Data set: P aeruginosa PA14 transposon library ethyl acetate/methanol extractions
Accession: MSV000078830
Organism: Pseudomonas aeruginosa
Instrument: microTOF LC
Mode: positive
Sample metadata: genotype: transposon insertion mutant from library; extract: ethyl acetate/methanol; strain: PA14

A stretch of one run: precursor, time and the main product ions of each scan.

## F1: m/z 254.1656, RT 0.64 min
over 60%: [195.1135]
5 to 25%: [98.0619; 125.0725; 167.1175; 196.1150]
up to 5%: [70.0664; 122.1030; 154.0749; 155.0744; 165.0648; 194.1275; 197.1096; 198.9285; 216.9353; 237.1343]

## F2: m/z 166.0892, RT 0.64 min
over 60%: [103.0549]
25 to 60%: [105.0445; 120.0846]
5 to 25%: [77.0379; 79.0586; 80.0598; 84.9571; 91.0550; 93.0700; 95.0503; 119.0786; 151.0840]

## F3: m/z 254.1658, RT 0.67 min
over 60%: [195.1122]
5 to 25%: [98.0614; 122.0956; 125.0713; 167.1188; 196.1166]
up to 5%: [70.0640; 126.0711; 169.1346; 193.0972; 194.1268; 234.9498]

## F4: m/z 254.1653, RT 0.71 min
over 60%: [195.1137]
5 to 25%: [98.0595; 125.0735; 167.1176; 196.1153; 254.1638]
up to 5%: [122.0960; 153.0647; 154.0706; 168.1199; 194.1268; 234.9513]

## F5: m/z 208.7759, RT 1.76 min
over 60%: [168.0688]
25 to 60%: [110.0726; 183.0927]
5 to 25%: [83.0644; 93.0423; 94.0595; 118.1068; 135.0645; 146.0729; 148.0672; 156.0760; 157.0810; 162.1033; 166.1146; 167.0606; 182.0900; 193.0798; 196.0607; 197.0592]

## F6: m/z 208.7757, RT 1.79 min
over 60%: [110.0750; 168.0667]
25 to 60%: [183.0921; 196.0627]
5 to 25%: [81.0496; 93.0450; 102.0289; 104.9597; 114.8738; 121.0483; 129.0515; 132.0593; 143.0842; 151.8766; 152.0416; 156.0787; 160.0993; 161.0767; 162.1057; 165.0650; 169.0728; 179.0583; 182.0794; 198.0450; 207.1167]

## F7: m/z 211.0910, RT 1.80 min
over 60%: [168.0692]
25 to 60%: [196.0636]
5 to 25%: [82.0511; 84.0433; 110.0739; 154.0761; 169.0743; 182.0827; 183.0934; 184.0930; 197.0616]
up to 5%: [83.0612; 93.0425; 111.0767; 127.0896; 131.0650; 160.0645; 162.1057; 167.0610; 181.0762; 182.9860; 192.0718; 196.1582]

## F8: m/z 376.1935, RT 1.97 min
over 60%: [229.1505; 312.1949]
25 to 60%: [136.0754; 155.0829; 181.0990; 239.1418]
5 to 25%: [50.0666; 70.0707; 99.0890; 125.0656; 128.0832; 132.0154; 137.0797; 153.1048; 156.0844; 157.0334; 204.1098; 220.1434; 221.1308; 227.1358; 233.1366; 246.0724; 264.1011; 267.1343; 279.1398; 287.0469; 313.1211; 313.1948]

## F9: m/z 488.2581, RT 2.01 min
over 60%: [244.1279]
25 to 60%: [217.1344; 229.1556; 245.1251; 341.1793]
5 to 25%: [120.0854; 124.0396; 129.0762; 147.0807; 157.1127; 182.0384; 183.1411; 195.1090; 197.1397; 203.1088; 213.1218; 215.1390; 227.1052; 240.0915; 259.1117; 261.1256; 266.1139; 298.0791; 330.6504; 336.2256; 342.1774; 350.1880; 373.2246]

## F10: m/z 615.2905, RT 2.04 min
over 60%: [247.1111]
5 to 25%: [102.0932; 150.0595; 157.0970; 170.0730; 187.1042; 201.1154; 209.0907; 227.0970; 229.1597; 239.0655; 240.1184; 244.1308; 245.1450; 248.1100; 258.1119; 309.1296; 323.1329; 337.1731; 339.1287; 340.1940; 358.1439; 369.1729; 375.1483; 440.8477; 448.2258; 454.2918; 615.2902]

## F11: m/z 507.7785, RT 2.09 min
over 60%: [217.1152; 314.1698]
25 to 60%: [70.0689; 266.1205; 363.1726; 474.2061; 491.2296]
5 to 25%: [86.1005; 110.0728; 155.0929; 181.0934; 183.1510; 184.0734; 205.0755; 208.1075; 211.1442; 218.1196; 226.1397; 237.1209; 249.1026; 272.0735; 276.1046; 278.1631; 315.1941; 316.1619; 345.1665; 346.1489; 455.7460]

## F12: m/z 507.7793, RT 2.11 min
over 60%: [217.1171; 314.1699]
25 to 60%: [237.1178; 266.1263; 346.1511; 363.1799; 474.2115]
5 to 25%: [70.0664; 181.0968; 191.0861; 195.1069; 208.1050; 213.1215; 218.1222; 223.1182; 233.1006; 235.1143; 246.1218; 272.1431; 300.1457; 315.1782; 328.1783; 328.6880; 329.1805; 345.1720; 475.2095; 476.2529; 491.2350]

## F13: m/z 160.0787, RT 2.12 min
over 60%: [77.0360; 117.0588]
25 to 60%: [90.0662; 95.0476; 115.0579; 118.0650; 143.0761; 158.0088]
5 to 25%: [135.1087]

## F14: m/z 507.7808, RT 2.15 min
over 60%: [217.1182; 314.1727]
25 to 60%: [208.1087; 266.1262; 363.1783; 474.2126]
5 to 25%: [70.0683; 110.0734; 155.0949; 159.0909; 181.0971; 191.0813; 195.1105; 209.0930; 218.1238; 235.1189; 237.1154; 246.1278; 300.1446; 315.1702; 327.1566; 328.1698; 345.1672; 346.1554; 364.1812; 446.2152; 473.2261; 491.2376]

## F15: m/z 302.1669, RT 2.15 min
over 60%: [169.1343]
25 to 60%: [136.0760; 233.1273; 244.1331]
5 to 25%: [70.0657; 72.0844; 84.0466; 102.0547; 130.0514; 132.1001; 137.0745; 147.0758; 151.1217; 152.0849; 153.1360; 159.0928; 170.1381; 171.0722; 196.0944; 197.1296; 202.1112; 209.1397; 215.1246; 216.1135; 224.0435; 227.1023; 237.1479; 261.1259]

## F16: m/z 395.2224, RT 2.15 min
over 60%: [110.0733; 266.1296]
25 to 60%: [155.0919; 217.1202]
5 to 25%: [70.0653; 86.1008; 111.0868; 120.0879; 141.1012; 166.0656; 169.1352; 183.1498; 185.0872; 189.0538; 192.0895; 199.1129; 209.0936; 211.1385; 218.1214; 245.1236; 249.0931; 250.1029; 314.1602; 324.1577; 328.1461; 334.1839; 363.1790; 392.1270]

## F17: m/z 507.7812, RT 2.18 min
over 60%: [217.1182; 314.1720]
25 to 60%: [110.0748; 266.1244; 345.1641; 346.1512; 363.1776; 474.2085]
5 to 25%: [70.0676; 155.0943; 181.0974; 191.0817; 199.1065; 208.1068; 218.1245; 235.1187; 237.1189; 246.1236; 249.0996; 296.1612; 300.1491; 315.1731; 328.6870; 364.1810; 473.2162; 475.2203; 476.2582; 491.2386]

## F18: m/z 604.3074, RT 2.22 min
over 60%: [244.1295; 261.1212]
25 to 60%: [169.1333; 197.1282; 227.1037; 233.1301; 326.1729; 360.1942; 489.2363]
5 to 25%: [136.0785; 203.1088; 209.0895; 229.1506; 230.0940; 241.1098; 245.1210; 262.1340; 282.0465; 315.1875; 327.1745; 342.1809; 361.1937; 399.1727; 441.2363; 461.2375; 490.2437; 504.2440; 604.3024]

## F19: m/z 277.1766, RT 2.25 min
over 60%: [183.1515; 211.1424]
25 to 60%: [70.0675; 169.1340; 227.0982; 244.1271]
5 to 25%: [86.0980; 87.0972; 98.0616; 115.0839; 127.0896; 130.0536; 131.0651; 137.0669; 142.1176; 146.0534; 147.0729; 151.1190; 152.1293; 165.1358; 167.1573; 170.1398; 181.1353; 194.1347; 212.1463; 213.1502; 248.1686; 264.2082]

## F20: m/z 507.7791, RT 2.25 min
over 60%: [217.1190; 314.1654]
25 to 60%: [110.0731; 181.0989; 191.0791; 199.1085; 213.1239; 237.1217; 247.1355; 266.1203; 267.1240; 272.1479; 328.1826; 346.1541; 363.1704; 474.2122; 476.2594]
5 to 25%: [70.0683; 201.1247; 203.0638; 227.1143; 287.1620; 288.1602; 296.1656; 345.1656; 362.2006; 475.2024; 492.2318]

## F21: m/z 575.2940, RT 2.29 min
over 60%: [217.1338; 331.1658; 428.2176]
25 to 60%: [226.1231; 245.1299; 429.2159]
5 to 25%: [70.0671; 84.0433; 115.0878; 120.0847; 157.0573; 181.1229; 195.1118; 198.1176; 199.1190; 216.1012; 218.1337; 229.1562; 234.1117; 244.1312; 246.1358; 314.1342; 323.1766; 332.1673; 342.1740; 430.2115; 442.2303; 470.2519]

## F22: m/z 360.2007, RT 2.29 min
over 60%: [229.1549]
5 to 25%: [70.0681; 86.1008; 104.0558; 181.0940; 183.1470; 230.1564; 247.1145]
up to 5%: [72.0748; 93.0425; 128.1120; 129.0660; 146.1194; 147.1150; 170.0611; 171.0639; 182.0130; 184.2383; 201.1108; 211.1418; 215.1407; 217.1354; 226.1186; 231.1667; 238.0912; 243.1336; 303.1412; 312.1950]

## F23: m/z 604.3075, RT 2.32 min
over 60%: [169.1335; 227.1037; 233.1277; 261.1235; 326.1714]
25 to 60%: [136.0771; 197.1284; 360.1923; 489.2359]
5 to 25%: [70.0658; 116.0724; 201.1256; 228.1050; 229.1181; 234.1329; 244.1278; 245.1141; 262.1230; 327.1755; 342.1841; 441.2329; 442.2360; 461.2386; 490.2324]
up to 5%: [137.0777; 198.1313; 344.1787; 361.1943]

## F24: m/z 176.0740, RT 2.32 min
over 60%: [159.0688]
5 to 25%: [130.0656; 158.0598; 160.0678]
up to 5%: [92.0428; 93.0565; 103.0484; 109.1002; 117.0561; 120.0456; 128.0467]

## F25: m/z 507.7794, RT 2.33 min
over 60%: [217.1216]
25 to 60%: [314.1704; 345.1640; 346.1621; 363.1755]
5 to 25%: [138.0661; 155.1060; 181.0962; 183.1488; 215.1330; 218.1224; 226.1209; 227.1093; 235.1186; 241.1195; 246.1143; 249.1014; 266.1206; 276.1014; 295.1478; 296.1561; 300.1523; 312.2003; 336.1902; 339.2005; 349.1214; 364.1725; 474.2104]

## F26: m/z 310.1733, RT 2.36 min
over 60%: [244.1635]
25 to 60%: [129.1037; 147.1117; 217.1304]
5 to 25%: [70.0651; 84.0875; 104.0538; 120.0891; 130.0824; 148.1214; 153.1435; 173.9937; 175.0378; 183.0717; 209.1187; 211.0980; 218.1287; 226.1535; 227.1352; 228.1450; 245.1396; 246.1004; 263.1275; 286.1612; 294.0538; 300.1662; 303.1072; 308.0992]

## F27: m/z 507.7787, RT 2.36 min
over 60%: [314.1705]
25 to 60%: [110.0705; 217.1186; 266.1239; 328.1805; 363.1733; 474.2020; 491.2233]
5 to 25%: [130.0497; 155.1023; 181.0995; 191.0792; 208.0989; 211.1408; 218.1178; 223.1184; 235.1163; 283.1009; 296.1296; 300.1466; 305.1525; 316.1734; 318.1585; 329.1746; 346.1555; 364.1761; 392.1596; 450.6577]

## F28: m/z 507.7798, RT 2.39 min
over 60%: [217.1187; 314.1720]
25 to 60%: [208.1098; 235.1162; 266.1295; 345.1566; 346.1508; 363.1748; 473.2274; 474.2095]
5 to 25%: [110.0717; 181.1005; 182.0988; 191.0797; 199.1214; 209.0935; 226.1214; 245.1004; 272.1338; 318.1634; 327.1546; 328.1712; 362.2004; 370.1852; 374.1666; 393.1625; 446.2010; 475.2061]

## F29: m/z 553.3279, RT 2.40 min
over 60%: [229.1542; 244.1317]
25 to 60%: [147.0735; 211.1457; 212.1035; 230.1156]
5 to 25%: [70.0706; 169.1366; 183.1492; 184.1156; 195.0780; 208.1085; 213.1155; 231.1446; 237.1183; 245.1232; 273.1371; 309.1527; 325.1881; 326.1932; 334.1208; 343.1939; 373.1512; 423.2263; 440.2511; 466.7257; 536.2963; 553.3300]

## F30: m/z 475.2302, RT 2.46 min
over 60%: [229.1545]
25 to 60%: [171.0767]
5 to 25%: [70.0651; 153.0646; 183.1461; 219.0807; 230.1577]
up to 5%: [125.0710; 127.0605; 154.0440; 167.0852; 172.0736; 174.0609; 197.1217; 217.1232; 220.0852; 221.1235; 226.1564; 233.1204; 245.1384; 258.0957; 275.1734; 322.1059; 326.6519; 349.6576; 372.4366; 392.2396; 459.1953]

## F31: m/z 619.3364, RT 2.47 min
over 60%: [244.1656]
25 to 60%: [229.1038; 376.1671; 619.3275]
5 to 25%: [84.0840; 86.0967; 104.0514; 129.1019; 147.1121; 181.0999; 201.1044; 217.1371; 226.1575; 245.1413; 246.1178; 264.1452; 278.0782; 315.1654; 323.0766; 328.1744; 342.1475; 358.1703; 377.1629; 388.1225; 391.2273; 475.2042; 488.2701; 489.2914]

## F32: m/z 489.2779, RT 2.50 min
over 60%: [211.1432; 233.1275; 261.1255]
25 to 60%: [136.0764; 183.1495; 279.1350]
5 to 25%: [70.0674; 86.0943; 116.0732; 184.1529; 212.1475; 229.1507; 234.1332; 262.1214; 263.1367; 280.1395; 374.2096; 376.1826]
up to 5%: [98.0613; 137.0783; 171.0619; 217.1321; 230.1207; 245.1268; 328.1924; 345.0605; 377.1836; 462.0686]

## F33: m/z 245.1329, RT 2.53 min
over 60%: [120.0802; 154.0770]
25 to 60%: [172.1106; 245.1335]
5 to 25%: [70.0689; 71.0663; 77.0378; 91.0549; 93.0668; 95.0511; 98.0601; 103.0484; 116.0378; 121.0830; 122.0951; 125.0639; 131.0501; 137.0755; 145.0807; 147.0528; 153.0686; 169.0850; 177.0845; 186.0853; 200.1130; 217.1323; 218.1433; 219.1375]

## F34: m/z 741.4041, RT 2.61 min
over 60%: [230.1141; 512.2844]
25 to 60%: [155.0832; 183.1485; 337.2200; 365.2183; 484.2898; 513.2903; 741.3992]
5 to 25%: [70.0661; 188.1483; 211.1468; 212.1053; 217.1340; 231.1213; 240.1698; 244.1279; 245.1276; 252.1347; 302.1481; 366.2131; 370.2143; 440.2614; 485.2974; 494.2799; 497.2774; 553.3342; 594.3221]

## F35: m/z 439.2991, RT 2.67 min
over 60%: [183.1497; 211.1451]
5 to 25%: [70.0661; 86.0978; 116.0717; 184.1524; 212.1487; 229.1548; 326.2067]
up to 5%: [324.2286]

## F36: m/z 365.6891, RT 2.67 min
over 60%: [167.0798]
25 to 60%: [147.1114; 217.1279; 244.1618]
5 to 25%: [82.0739; 84.0474; 85.0863; 98.0635; 104.0537; 105.0443; 110.0744; 117.0699; 120.0789; 128.0034; 130.0926; 146.0574; 153.0691; 168.0836; 195.0815; 218.1478; 226.1527; 235.0415; 241.0601; 256.1351; 261.1048; 266.0928; 335.1274; 349.7171]

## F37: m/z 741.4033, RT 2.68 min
over 60%: [230.1121; 512.2833]
25 to 60%: [252.1333; 337.2209; 365.2187; 484.2851; 594.3168]
5 to 25%: [120.0813; 155.0811; 183.1530; 211.1418; 213.0889; 217.1335; 219.1658; 229.1629; 233.1251; 245.1261; 284.1400; 285.1909; 302.1504; 366.2174; 377.1752; 399.1946; 440.2516; 485.2854; 513.2844; 604.3268; 724.3624]

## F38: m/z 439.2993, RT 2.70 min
over 60%: [183.1497; 211.1446]
25 to 60%: [229.1555]
5 to 25%: [70.0668; 86.0971; 116.0708; 184.1516; 212.1465; 326.2090]
up to 5%: [98.0603; 230.1577; 324.2325]

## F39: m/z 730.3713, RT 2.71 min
over 60%: [244.1658]
25 to 60%: [217.1289]
5 to 25%: [84.0839; 197.1306; 211.1349; 218.1384; 226.1521; 228.1641; 233.1106; 245.1669; 256.1333; 324.1338; 340.1305; 394.1354; 453.0557; 459.2143; 487.2007; 488.2886; 489.2916; 491.2470; 593.2372; 619.3521; 686.2480]
up to 5%: [136.0736; 234.0848; 239.1341; 246.1837; 293.1908]

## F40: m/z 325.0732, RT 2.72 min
over 60%: [172.0436; 190.0307]
25 to 60%: [146.0317; 191.0297]
5 to 25%: [84.0781; 94.0656; 98.0572; 120.0430; 121.9965; 127.0820; 128.0467; 137.0151; 148.0205; 164.0425; 173.0412; 175.0883; 176.1273; 180.0461; 181.1020; 186.0765; 189.9131; 197.9817; 220.0631; 221.9963; 236.0295; 244.1278; 252.1298; 325.0694]

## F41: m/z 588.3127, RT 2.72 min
over 60%: [344.1795]
25 to 60%: [199.1068; 217.1327; 227.1034; 245.1245]
5 to 25%: [99.0442; 195.1132; 197.1225; 205.1303; 207.0794; 209.1022; 211.1120; 226.1135; 229.1180; 244.1250; 286.1798; 292.1549; 302.1645; 310.1274; 324.2256; 340.1285; 345.1874; 374.1701; 378.1606; 378.6869; 404.1958; 416.2014; 452.1932]

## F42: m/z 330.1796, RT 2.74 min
over 60%: [120.0821; 169.0965; 217.1296; 298.1542]
25 to 60%: [141.1005; 199.1057; 270.1574]
5 to 25%: [70.0681; 72.0808; 73.0899; 84.0459; 102.0588; 137.0046; 137.0717; 143.0914; 146.0265; 158.0953; 170.0961; 183.1123; 184.1109; 192.0271; 197.0231; 208.0711; 218.1304; 227.1066; 228.1038; 229.1147; 299.1496]

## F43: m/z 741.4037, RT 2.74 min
over 60%: [230.1150]
25 to 60%: [155.0803; 337.2246; 365.2135; 484.2905; 512.2790]
5 to 25%: [183.1496; 202.0956; 211.1483; 213.0858; 217.1294; 229.1563; 240.1699; 245.1287; 252.1295; 269.1654; 284.1404; 285.1996; 302.1503; 303.1624; 338.2206; 387.2312; 399.2031; 485.2906; 497.2643; 513.2892; 549.3077; 594.3270]

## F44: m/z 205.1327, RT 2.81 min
over 60%: [159.0691]
25 to 60%: [172.0774]
5 to 25%: [68.0105; 95.0325; 130.0597; 136.0663; 144.0784; 146.0652; 147.0685; 158.0607; 160.0748; 162.0541; 175.0652; 178.0489; 179.0579; 185.0955; 186.0941; 203.1269]
up to 5%: [103.0549; 116.0533; 163.0644; 171.0385; 176.0766]

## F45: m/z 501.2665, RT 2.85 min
over 60%: [230.1123]
5 to 25%: [70.0676; 127.0893; 136.0762; 155.0841; 183.1501; 184.0745; 204.1373; 213.0868; 217.1305; 229.0965; 231.1158; 233.1272; 240.1705; 245.1310; 252.1364; 261.1212; 301.1980; 302.1543; 337.2250; 338.2192; 365.2249; 387.1985; 390.1809; 399.2068; 408.1806]
up to 5%: [156.0817; 188.1095]

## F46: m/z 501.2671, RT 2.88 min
over 60%: [230.1139]
25 to 60%: [155.0802; 183.1473; 337.2245]
5 to 25%: [70.0672; 120.0820; 133.0600; 136.0747; 172.1087; 184.1386; 204.1361; 213.0885; 217.1274; 229.1075; 231.1126; 233.1309; 240.1709; 245.1353; 252.1355; 261.1280; 269.1547; 302.1599; 318.1431; 365.2162; 390.1790; 399.1943; 408.1950; 476.2478]

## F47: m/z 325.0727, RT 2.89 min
over 60%: [190.0309]
25 to 60%: [146.0246; 172.0440]
5 to 25%: [93.0483; 112.1166; 118.0304; 120.0446; 128.0585; 159.0617; 162.0646; 180.0374; 191.0343; 207.0491; 211.0885; 213.0843; 214.0810; 232.1286; 247.0845; 247.1647]
up to 5%: [94.0656; 102.0157; 118.9949; 144.0461; 174.0440; 178.0321; 205.0389; 276.1257; 287.1214]

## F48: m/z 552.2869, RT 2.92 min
over 60%: [229.1546; 439.1981]
25 to 60%: [211.1425; 244.1287]
5 to 25%: [70.0650; 131.0791; 169.1428; 206.0988; 210.0801; 230.1100; 273.1571; 284.1479; 296.1447; 303.1249; 314.1126; 321.9680; 324.2251; 326.2022; 342.1357; 345.0714; 370.1760; 393.6920; 404.1385; 428.7649; 430.6941; 440.2042; 475.7454; 550.3234]

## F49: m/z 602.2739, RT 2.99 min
over 60%: [217.1310]
25 to 60%: [116.0732; 218.1379; 245.1302; 340.1332]
5 to 25%: [70.0665; 155.0824; 167.0857; 182.0816; 183.1497; 215.0781; 222.1202; 229.1566; 234.1145; 243.0790; 247.1352; 257.0863; 262.1466; 263.1403; 265.1480; 360.1893; 361.1871; 373.1635; 375.1361; 408.6814; 414.6693; 448.1720; 490.6548]

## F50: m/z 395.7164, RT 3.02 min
over 60%: [136.0782; 217.1346]
25 to 60%: [70.0651; 120.0799; 229.1582; 233.1262; 245.1337; 261.1232]
5 to 25%: [126.0495; 148.0771; 155.0789; 163.0562; 169.1348; 194.0463; 202.1107; 212.1364; 218.1446; 233.0134; 238.1632; 244.1279; 251.0279; 262.1230; 275.1206; 290.1582; 302.1445; 304.1289; 383.2318; 390.1813]

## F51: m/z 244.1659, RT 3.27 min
over 60%: [244.1693]
25 to 60%: [159.0676; 172.0745]
5 to 25%: [81.0492; 120.0818; 147.0679; 158.0566; 160.0684; 173.0864; 174.0521; 184.0817; 185.0783; 242.1538]
up to 5%: [186.0896]
